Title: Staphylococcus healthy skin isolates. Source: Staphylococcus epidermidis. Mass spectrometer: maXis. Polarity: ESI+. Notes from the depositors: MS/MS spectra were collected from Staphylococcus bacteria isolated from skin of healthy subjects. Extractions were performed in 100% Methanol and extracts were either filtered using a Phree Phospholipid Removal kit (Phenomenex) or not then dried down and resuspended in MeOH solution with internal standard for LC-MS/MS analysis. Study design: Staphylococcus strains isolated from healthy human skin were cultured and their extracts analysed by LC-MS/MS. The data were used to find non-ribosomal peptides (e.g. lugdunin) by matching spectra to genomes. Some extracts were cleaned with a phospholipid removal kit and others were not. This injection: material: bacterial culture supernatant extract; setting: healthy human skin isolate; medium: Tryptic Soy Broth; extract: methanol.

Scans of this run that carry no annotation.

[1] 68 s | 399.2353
strong (>30%): 399.2344
medium (5-30%): 205.0968 188.0700 197.1273 175.1167 158.0929
weak (<5%): 116.0697 148.0579 332.1436 189.0677 235.0978 112.0864 206.0960 197.0930 230.1082 357.2084 269.1219 397.1646

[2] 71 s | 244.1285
strong (>30%): 244.1283
medium (5-30%): 217.1325 197.1289 120.0783 129.1022 128.1037 118.0736 236.1296 175.1196 141.0974 199.1144 147.1121 181.1008 116.0811 126.0523 88.0389 147.0620 184.1370

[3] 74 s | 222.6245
strong (>30%): 130.0486 173.1273 213.1624 129.1069 201.1257
medium (5-30%): 198.1274 142.1133 125.1105 102.0496 185.1623 165.0216 116.0882 120.0796 200.1753 213.0833 166.0987 87.0959 129.0672

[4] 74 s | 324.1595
strong (>30%): 272.1335 183.1468 229.1546 301.1571 244.1625 177.1062 207.1118 221.0912 273.1311
medium (5-30%): 120.0741 219.1433 235.1062 285.2818 269.1628 252.1030 306.1373 254.1187 192.1014

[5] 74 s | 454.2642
strong (>30%): 244.1292 454.2673 215.1384 229.1509 228.1343 211.1068
medium (5-30%): 240.1371 229.1208 245.1293 147.0761 244.0908 116.0701 227.1203 408.2461 452.2281 436.2254 136.0804 216.1382

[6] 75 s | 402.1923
strong (>30%): 332.1456 148.0605 400.2364 235.0892 203.0997 314.1333 167.0809
medium (5-30%): 333.1449 240.1353 373.1689 205.0967 393.1856 175.1160 185.0887 230.1179 187.1100 229.1205 255.1355

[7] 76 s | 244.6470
strong (>30%): 217.1343 129.1020 229.1236 181.0943 146.0605 147.1111 84.0741 243.1353 199.0879 120.0732 199.1120 104.0549 197.1219 185.0566 112.0771 147.0790 138.0712 226.1608

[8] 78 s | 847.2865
strong (>30%): 847.2797
medium (5-30%): 229.1551 474.1903 244.1309 749.3041 428.2534 328.1190 310.0993 603.2404 258.1085 444.2464 808.0087 259.1073 276.1316 241.0823 282.0985 582.3214 244.1021

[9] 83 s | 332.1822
strong (>30%): 330.2016 332.1815 199.1764 217.1194 201.0853 86.0974 243.1360 185.1659 215.1336 227.1759 173.0911 316.1888 187.1443 211.1442 314.1816 213.1529 219.1247
medium (5-30%): 144.0768

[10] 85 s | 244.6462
strong (>30%): 129.1008 217.1311 229.1169 147.1116 130.0886 120.0805
medium (5-30%): 147.0770 121.0639 84.0831 86.0985 209.1299 240.1303 226.1425 170.1283 242.1873 227.1350 199.1110 158.1117

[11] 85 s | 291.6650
strong (>30%): 215.1393 240.1319 129.1029 118.0857
medium (5-30%): 195.0798 247.1521 240.0908 219.1595 217.1096 84.0431 275.1580 226.1576 221.1749 201.0986 183.1158 230.1264 247.0208 213.0839

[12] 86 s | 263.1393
strong (>30%): 263.1392 157.1329 244.1648 185.1281
medium (5-30%): 245.0946 147.1126
weak (<5%): 188.0719 86.0952 245.1663 167.0869 158.1327 168.0838 132.0780 175.1218 213.0868 157.0968 214.0926 185.1019

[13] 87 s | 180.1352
strong (>30%): 86.0948 129.0950 84.0785 101.1129 130.1014 163.0890 172.0732

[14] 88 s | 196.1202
strong (>30%): 169.1337 147.1130 120.0775 103.0555
medium (5-30%): 180.1053 136.0441 146.0085 154.0765 130.0967 112.0902 84.0819 129.1041 122.0853 93.0681 137.1093 167.1422

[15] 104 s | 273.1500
strong (>30%): 230.1135 215.1366 273.1509
medium (5-30%): 195.0779 217.1254 266.1128 185.0920 227.1137 202.1188 171.1117 259.1454 199.1169 169.1407 141.0671 231.1134 86.0994 218.1427 187.0621

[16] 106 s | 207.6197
strong (>30%): 130.0502 143.1164 84.0432
medium (5-30%): 171.1168 115.0832 206.0624 86.0969 166.1137 199.0960 147.0732 110.0659 181.1010 190.0932 121.0824 189.0720 129.0644 190.0686 187.0518

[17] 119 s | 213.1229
strong (>30%): 213.1231
medium (5-30%): 185.1662 116.0699
weak (<5%): 101.0659 182.1428 201.1250 167.0536 130.0677 98.1154 183.8051

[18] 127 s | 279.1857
strong (>30%): 116.0699
medium (5-30%): 230.1491 129.1013 256.1627 117.0732
weak (<5%): 84.0797

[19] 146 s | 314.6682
strong (>30%): 284.1237 186.1233 201.1228 132.1016 214.1169 86.0964 197.1292
medium (5-30%): 155.0801 256.1292 185.1260 285.1281 169.1321 155.1185 243.1327 169.0963 127.0844 249.1203 157.1336

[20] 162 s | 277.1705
strong (>30%): 212.1027 229.1529 86.0967
medium (5-30%): 183.1484 184.1055 195.0785 264.1344 167.0828 213.0996 265.1398 277.1685 211.1473 230.1553 211.1145 166.0849 263.1417 115.0746 183.1170

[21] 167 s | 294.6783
strong (>30%): 116.0708 263.1488 235.1542
medium (5-30%): 122.0695 264.1530 95.0596 183.1485 117.0743 236.1558

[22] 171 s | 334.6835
strong (>30%): 201.1228 212.1021 229.1532
medium (5-30%): 229.1206 167.0813 202.1263 86.0984 195.0724 230.1558
weak (<5%): 213.1023 309.1512 184.1086 183.1468 326.1740

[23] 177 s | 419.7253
strong (>30%): 230.1118
medium (5-30%): 365.2151 217.1310 337.2206 231.1143 213.0857 245.1258 183.1477 252.1326
weak (<5%): 399.1986 155.0798

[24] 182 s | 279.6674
strong (>30%): 166.0856 120.0778 171.1540
medium (5-30%): 171.1357 167.1171 199.1403 88.0417 149.9730 121.0821 237.1350 197.1318 232.1653 233.1125 200.1467 202.1227 167.0823 195.1009 266.1404

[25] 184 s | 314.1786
strong (>30%): 245.1283 217.1331
medium (5-30%): 229.1549 155.0802 246.1375 86.0931 302.1515 218.1410 252.1320 120.0802 166.0906 229.1066 116.0706
weak (<5%): 240.1109 263.1303 87.1026 233.0914 249.1362

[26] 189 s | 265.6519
strong (>30%): 155.0798 86.0969 217.1309 256.1336
medium (5-30%): 183.1462 132.1018 127.0846 120.0816 246.1358 116.0741 186.0804 186.1051 257.1497 219.1100 87.0960 229.1465 218.1157 129.0701

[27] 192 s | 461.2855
strong (>30%): 118.0878 229.1565 116.0681 217.1325 344.1795 251.1504 227.0970 229.1277 223.1569 316.1422 300.1435 226.1319 284.1544 459.1989 245.1101 209.0977 310.2169 230.1015

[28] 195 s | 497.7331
strong (>30%): 116.0702
medium (5-30%): 136.0755 376.1844 358.1363 233.1265 261.1224 230.0750 279.1301 117.0738
weak (<5%): 247.1010 217.1175

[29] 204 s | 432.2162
strong (>30%): 120.0803 223.1052
medium (5-30%): 227.1011 229.1540 245.1246 298.1605 326.1692 316.1690 217.1307 244.1220 374.1645 226.1183 169.0874 300.1623 224.1030 263.1410 121.0841
weak (<5%): 120.0445

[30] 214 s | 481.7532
strong (>30%): 120.0796 223.1086 227.1005 116.0706 245.1261 171.1105 110.0699
medium (5-30%): 326.1717 479.2689 213.1635 215.1403 471.2206 229.1413 322.1680 244.1340 326.1981 224.1003 325.1766

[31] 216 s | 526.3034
strong (>30%): 526.3018
medium (5-30%): 229.1517 312.1708 215.1414 171.0881 395.2258 227.1565 413.2144 284.1669 116.0727 268.1470 244.1311 524.2730 211.1423 181.0943 396.2297 228.1566 255.1422

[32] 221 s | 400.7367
strong (>30%): 116.0730
medium (5-30%): 362.1776 229.1552 110.0691 116.0547 175.1110 399.2313 334.1821 251.1447 329.1986 264.0739 287.1706 244.1301 166.0700 222.0573 297.1725 93.0408 288.1816

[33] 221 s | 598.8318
strong (>30%): 245.1129 229.1534 360.1876 116.0695 230.1082 330.1620 344.1902 583.3339
medium (5-30%): 342.1741 326.2053 227.1026 455.2687 263.1443 328.2303 345.1838 217.1386 215.1328 195.1107

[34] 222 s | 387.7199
strong (>30%): 229.1535
medium (5-30%): 186.0898 302.1635 230.1562 228.1138 215.1394 231.1706 285.1251 250.1176 245.1330 120.0815 217.1263 215.1123 385.2391 166.0907 342.1798 106.0670 116.0714

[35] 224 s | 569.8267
strong (>30%): 245.1124 229.1545 213.1618 227.0990
medium (5-30%): 116.0664 244.1208 199.1468 358.1968 217.1315 230.1031 171.1449 215.1367 120.0811 360.1995 229.1234 246.1258 211.1440 567.3040

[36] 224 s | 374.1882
strong (>30%): 116.0701 233.1281
medium (5-30%): 261.1284 279.1418 231.1149 120.0797 211.1440 136.0782 217.1297 263.1476 372.1811 118.0758 229.1553 252.1348 189.1156 234.1057 259.1472 166.0796

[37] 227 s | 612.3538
strong (>30%): 245.1124 230.1156 344.1841 199.1453 229.1532 227.0949 116.0717 342.1849 298.1972 286.1822 455.2617 326.2017 298.2183
medium (5-30%): 345.1861 247.1267 234.1172 217.1319 215.1404

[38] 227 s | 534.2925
strong (>30%): 245.1133 229.1540
medium (5-30%): 230.1568 246.1209 183.1494 227.1059 531.3034 230.1166 455.2630 342.1844 116.0698 215.1428 531.2631 422.2511 211.1506 185.1713 136.0739 516.2711

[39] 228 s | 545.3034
strong (>30%): 229.1548 201.1193 383.2232 300.1925 217.1344 230.1562 286.1768
medium (5-30%): 173.1243 200.1401 463.2502 326.2061 183.1489 360.1959 116.0735 263.1378 230.1124 301.1924 454.1975

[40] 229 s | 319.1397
strong (>30%): 319.1443 277.1262
medium (5-30%): 108.0559 231.0974 231.1235 185.0706 168.0797 233.1486 273.1294 190.0735 286.1734 146.0321 232.1299 277.1982 317.0825 317.1729 283.1902 206.0459

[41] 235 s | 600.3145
strong (>30%): 230.1144 229.1518 600.3220 372.1679 116.0721 247.1201 485.2520 360.1851 275.1169 344.1809 276.1182 326.2030 183.1348 248.1151 215.1408 231.1101
medium (5-30%): 361.1995 582.3326

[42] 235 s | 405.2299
strong (>30%): 244.1291
medium (5-30%): 370.2119 169.1340 147.0753 324.2090 342.2165 391.2709 223.1473 211.1806 229.1321 227.1047 194.1036 352.1968 237.1632 243.1432 239.1784 245.1329 208.1554

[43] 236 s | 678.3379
strong (>30%): 325.1401 678.3354 258.0627 183.1474 353.1371 326.2080 211.1420
medium (5-30%): 563.2756 229.1523 326.1469 240.0485 450.1871 259.0655 184.1514 230.1145 327.2098 245.1200 564.2740

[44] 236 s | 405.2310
strong (>30%): 244.1286 370.2076
medium (5-30%): 343.1747 342.2245 84.0469 120.0854 186.0529 248.0177 376.2361 387.1161 102.0586 342.2574 245.1473 134.0645 161.0739 209.1526 239.0677 163.1062

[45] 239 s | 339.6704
strong (>30%): 325.1387 258.0592 116.0701
medium (5-30%): 231.1249 326.1433 240.0538 183.1588 283.1002 212.0580 260.1306 211.1046 326.0003 229.0871 213.0650 258.0309 251.0727 184.0621 187.0194

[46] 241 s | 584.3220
strong (>30%): 326.2049 231.1234 259.1159 211.1409 584.3215 469.2564 229.1577 360.1972
medium (5-30%): 356.1753 357.1714 232.1279 183.1500 260.1172 230.1031 263.1359 327.2046 116.0669 361.1902

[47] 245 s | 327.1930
strong (>30%): 116.0717
medium (5-30%): 244.1285 169.1310 199.0821 86.0891 286.1878 168.0724 168.1036 184.1337 185.1616 310.1794 286.2648 277.1629 312.1822 254.1323 283.0465 293.0202 245.1294

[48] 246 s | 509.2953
strong (>30%): 281.1501 394.2331
medium (5-30%): 229.1531 395.2322 116.0725 282.1503 366.2378 245.1169 509.2968 281.0951 283.1569 215.1287 366.2068 253.1412
weak (<5%): 183.1531 86.0955 169.1304 490.2644

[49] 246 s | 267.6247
strong (>30%): 185.0709 213.0653
medium (5-30%): 167.0624 194.0662 110.0672 168.0686 227.1112 185.0351 223.1536 209.1095 221.1289 251.1319 182.1121 178.1313 166.0509 204.0804 186.0724

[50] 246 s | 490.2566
strong (>30%): 229.1544
medium (5-30%): 359.1612 230.1595 188.0468 227.0937 377.1781 490.2587 255.0898 147.0683 253.2167 488.2488 147.1109 235.1266 118.0882 334.1726 446.2449 213.1225 243.1364

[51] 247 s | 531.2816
strong (>30%): 229.1539 280.1425
medium (5-30%): 244.1336 255.1156 116.0744 321.1472 156.0870 251.1443 308.1207 231.1620 529.3254 188.0448 364.1096 388.2152 227.1008 409.6529 183.1876 215.1382

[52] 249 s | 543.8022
strong (>30%): 116.0712 229.1504
medium (5-30%): 207.1079 233.1392 183.1481 297.1028 207.0742 197.1244 244.1243 542.3015 136.0723 541.3034 376.2310 245.1138 169.1314 192.0881 213.1707 425.2280

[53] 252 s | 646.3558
strong (>30%): 360.1924 646.3629
medium (5-30%): 263.1359 361.1925 259.1853 116.0700 260.1856 160.1138 229.1544 532.2827 161.1116 287.1700
weak (<5%): 264.1461 361.1449 199.0969 195.1113 230.1147

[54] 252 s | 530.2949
strong (>30%): 229.1559 530.2966
medium (5-30%): 116.0699 256.1354 248.0792 321.1467 284.1512 380.1912 287.1722 266.1026 387.1672 308.2051 358.2144 376.1961 513.3640 178.1321 228.1285 314.2096

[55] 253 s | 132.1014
strong (>30%): 132.1001 86.0960

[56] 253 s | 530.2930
strong (>30%): 229.1513 271.1470 299.1422
medium (5-30%): 397.1525 530.2937 348.1752 495.2307 349.2044 116.0716 215.1407 290.1721 164.9363 527.2852 137.0363 394.1271 528.1339 117.0702 285.1750

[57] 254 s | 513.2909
strong (>30%): 245.1117 229.1483 217.1274 215.1324 366.2220
medium (5-30%): 370.2396 383.2247 402.1764 255.1004 262.1538 199.1417 472.2912 465.2881 306.1340 158.0922 245.0630 268.0899 294.2149

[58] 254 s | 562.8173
strong (>30%): 344.1806 229.1591 193.0973 230.1132 221.0867 344.1452 199.1529 217.1183 229.1232 472.2899 231.1252 339.2021 342.1802
medium (5-30%): 171.1353 198.1250 437.1866 136.0806 246.0800

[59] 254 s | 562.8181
strong (>30%): 344.1802 230.1128 221.0910 229.1552 199.1453
medium (5-30%): 217.1355 247.1339 345.1810 472.2757 193.0921 472.2477 226.1182 342.1866 227.1086 455.2566 171.1526 468.2449 213.0851

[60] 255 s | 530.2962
strong (>30%): 229.1558 530.2974
medium (5-30%): 245.1239 284.1304 360.1772 206.0909 380.1531 299.1393 189.1644 155.0793 380.1922 354.1882 271.1364 349.2129 469.0080 264.1071 200.0744 133.0635

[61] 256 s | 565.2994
strong (>30%): 230.1128 221.0920
medium (5-30%): 193.0972 344.1817 231.1179 171.1537 226.1133 446.1966 213.0879 116.0720 199.1417 245.1177 318.1505 229.1553 339.2022
weak (<5%): 198.1273 345.1671

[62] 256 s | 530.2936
strong (>30%): 229.1578 530.2941
medium (5-30%): 528.2629 358.4424 295.1158 397.2059 250.1011 333.1136 488.1811 510.2992 110.0790 116.0682 230.0363 280.0888 173.0895 274.1020 169.0922 332.1978

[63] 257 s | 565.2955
strong (>30%): 230.1113 171.1530 193.1000 245.1236 229.1515 344.1820 215.1419 185.0867 213.0873 376.2242 217.1408 185.0673 455.2635
medium (5-30%): 227.1138 250.0416 230.1502 358.1869 136.0774

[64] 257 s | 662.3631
strong (>30%): 229.1543 243.1482 406.2032 197.1285 215.1324 365.2073 293.1168 415.1923 449.1692 340.1367
medium (5-30%): 326.2081 266.1236 275.1773 244.1273 300.1252 659.3308 439.2761 167.0779

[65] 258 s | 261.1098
strong (>30%): 261.1080
medium (5-30%): 120.0826 244.0903 219.0943 239.0279 97.0225 235.1061 214.2001

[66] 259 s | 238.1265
strong (>30%): 238.1264
medium (5-30%): 163.0810 105.0333 166.0627 181.0493 201.1548 204.0841
weak (<5%): 151.1134 223.0988

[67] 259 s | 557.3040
strong (>30%): 245.1127
medium (5-30%): 246.1152 360.1829 342.1873 327.2114 259.1900
weak (<5%): 361.1891 486.2745 507.9758 554.3340 184.1175 263.1303 455.2836 229.1567 209.0954

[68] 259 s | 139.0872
strong (>30%): 139.0857
medium (5-30%): 121.0731

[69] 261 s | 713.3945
strong (>30%): 229.1536
medium (5-30%): 230.1587 713.3956 275.1115 583.3171 247.1200 485.2517 283.1313 439.2538 183.1522 116.0734 344.1902 439.2933 244.1121 245.1167 215.1319 285.1548 711.3455

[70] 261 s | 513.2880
strong (>30%): 229.1495 245.1156 215.1364 214.1403 199.1391 283.1118 171.1417 229.1099 184.1464 463.1096 355.1512 180.1727 230.0721 455.2637
medium (5-30%): 471.2014 207.1102 248.0722 342.1809

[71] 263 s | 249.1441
strong (>30%): 249.1457
medium (5-30%): 213.0790 232.1944
weak (<5%): 143.1037

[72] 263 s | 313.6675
strong (>30%): 273.1327 116.0701 301.1278
medium (5-30%): 274.1323 231.1240 206.0577 188.0456 302.1369 117.0728 211.1453 205.0740 231.0848
weak (<5%): 189.0533

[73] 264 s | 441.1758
strong (>30%): 266.1255 294.1246 441.1802
medium (5-30%): 167.0596 185.0708 268.1263 213.0627 248.1241 195.0833 232.1049 240.1979 296.0991 324.2316 249.1036 286.1720 295.9319 181.0547 116.0662

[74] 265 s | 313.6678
strong (>30%): 273.1351 116.0701
medium (5-30%): 301.1317 206.0555 188.0433 274.1371 302.1331 231.0844 231.1163 211.1440 259.1229 275.1434
weak (<5%): 87.0571 159.1011 117.0695
